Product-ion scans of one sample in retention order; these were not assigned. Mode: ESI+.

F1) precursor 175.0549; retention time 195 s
moz <- c(103.0101, 104.0053, 106.0221, 107.0174, 118.0225, 120.0400, 130.0266, 131.0224, 132.0318, 133.0146, 134.0228, 134.0562, 145.0395, 146.0470, 147.0315, 147.0547, 148.0397, 157.0424, 158.0624, 159.0345, 160.0381, 175.0549)
abundance <- c(18, 21, 20, 43, 17, 29, 41, 40, 52, 33, 44, 20, 62, 46, 22, 46, 32, 25, 23, 20, 27, 100)

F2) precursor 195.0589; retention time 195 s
moz <- c(83.0113, 108.9971, 110.0286, 111.0307, 123.0028, 135.0531, 136.0596, 138.0288, 139.0321, 183.0368, 195.0595)
abundance <- c(6, 2, 22, 2, 10, 5, 3, 100, 7, 2, 31)

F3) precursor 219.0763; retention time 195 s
moz <- c(91.0066, 129.0310, 131.0462, 132.0424, 137.0341, 146.0238, 147.0463, 148.0397, 158.0363, 159.0480, 160.0423, 161.0259, 162.0581, 172.0437, 174.0597, 175.0460, 176.0406, 176.0733, 177.0554, 202.0599, 204.0504, 219.0779)
abundance <- c(34, 38, 42, 36, 59, 39, 41, 68, 34, 62, 57, 100, 39, 43, 62, 52, 100, 54, 50, 48, 44, 98)

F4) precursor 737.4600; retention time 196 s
moz <- c(86.0481, 98.0511, 110.0277, 120.0393, 181.1411, 197.1354, 211.1543, 237.1370, 239.1525, 240.1550, 245.0894, 338.2308, 395.2533, 578.3679, 606.3613, 734.2867, 734.3648, 735.2899, 735.3370, 735.3801, 735.4557, 737.4602)
abundance <- c(9, 63, 11, 8, 11, 8, 47, 16, 48, 7, 25, 34, 27, 11, 27, 12, 23, 20, 19, 20, 18, 100)

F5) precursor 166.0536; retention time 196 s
moz <- c(80.0007, 91.0076, 95.9984, 103.0098, 108.0007, 108.0265, 109.0075, 110.0152, 120.0432, 122.0434, 124.0385, 124.9862, 126.0159, 133.0139, 134.0183, 137.0333, 146.0226, 147.0310, 148.0416, 149.0486, 164.0751, 166.0558)
abundance <- c(9, 16, 10, 22, 16, 9, 12, 12, 11, 10, 10, 9, 10, 100, 16, 11, 17, 10, 48, 10, 15, 21)

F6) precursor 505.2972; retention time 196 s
moz <- c(80.9841, 98.0518, 110.0287, 120.0399, 151.0413, 152.0717, 180.0707, 183.1173, 189.0259, 211.1176, 224.1142, 233.1419, 235.1208, 258.0915, 288.1050, 328.2083, 329.1593, 502.2079, 503.1823, 503.2171, 503.2790, 505.2977)
abundance <- c(34, 27, 18, 26, 20, 100, 48, 21, 25, 23, 17, 32, 18, 19, 29, 26, 21, 40, 43, 58, 40, 94)

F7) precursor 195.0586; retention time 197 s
moz <- c(83.0112, 108.9968, 110.0282, 121.0356, 123.0022, 135.0540, 138.0287, 139.0307, 183.0369, 195.0593)
abundance <- c(5, 4, 20, 3, 12, 2, 100, 5, 3, 27)

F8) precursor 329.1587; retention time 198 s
moz <- c(137.0221, 140.0698, 146.0251, 147.0075, 150.0561, 154.0881, 160.0415, 161.0272, 176.0390, 202.0597, 226.0611, 228.0732, 242.0575, 269.1148, 271.0864, 282.0984, 293.1349, 310.1254, 312.1094, 327.1255, 327.1546, 329.1587)
abundance <- c(61, 34, 23, 26, 26, 40, 28, 25, 24, 27, 26, 26, 24, 22, 23, 23, 27, 22, 22, 43, 45, 100)

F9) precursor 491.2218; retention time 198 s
moz <- c(86.0489, 120.0392, 137.0216, 147.0079, 148.0113, 161.0257, 195.0554, 199.0497, 213.0648, 219.1243, 221.1028, 249.1021, 293.1349, 294.1398, 311.1475, 312.1514, 329.1603, 330.1640, 331.1732, 488.2023, 489.2020, 489.2995)
abundance <- c(11, 15, 9, 73, 11, 7, 8, 8, 29, 16, 15, 8, 61, 17, 40, 11, 100, 23, 12, 18, 25, 15)

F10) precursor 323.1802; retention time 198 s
moz <- c(86.0487, 95.9980, 108.0016, 114.0123, 120.0402, 138.0909, 140.0682, 148.0401, 160.0415, 165.0327, 182.0873, 187.0685, 207.0853, 215.0533, 278.0992, 280.0783, 280.1119, 294.1632, 309.1137, 321.1145, 321.1640, 321.1982)
abundance <- c(15, 19, 13, 100, 24, 20, 12, 13, 15, 18, 62, 32, 28, 16, 15, 14, 14, 24, 12, 15, 30, 22)

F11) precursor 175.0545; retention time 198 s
moz <- c(106.0214, 107.0166, 115.0108, 130.0256, 131.0310, 132.0396, 133.0143, 133.0376, 134.0222, 145.0390, 146.0253, 146.0475, 147.0315, 147.0572, 148.0405, 157.0450, 158.0260, 158.0623, 159.0353, 160.0406, 161.0485, 175.0551)
abundance <- c(20, 26, 25, 37, 39, 43, 26, 24, 55, 47, 30, 45, 23, 38, 24, 22, 32, 25, 21, 26, 23, 100)

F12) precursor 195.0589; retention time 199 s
moz <- c(83.0115, 108.9966, 110.0281, 123.0024, 135.0533, 136.0616, 138.0287, 139.0308, 183.0369, 195.0590)
abundance <- c(6, 3, 24, 13, 3, 2, 100, 5, 3, 32)

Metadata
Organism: Paenibacillus peoriae
MS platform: impact HD
Preparation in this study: Extraction with 50% methanol-water; UPLC with Kinetex 1.7 um C18 column (50x2.1 mm); Bruker Maxis Impact Q-TOF, ESI positive mode, MS/MS.
Study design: Bacterial strains (Paenibacillus peoriae, Pseudomonas fluorescens and an unknown Paenibacillus) were grown on ground coffee and sampled over a time course of 0 to 7 days. Coffee without inoculum serves as a matrix control.
Material: ground coffee culture extract
Extract: 50% methanol in water
Time: day 0
Title: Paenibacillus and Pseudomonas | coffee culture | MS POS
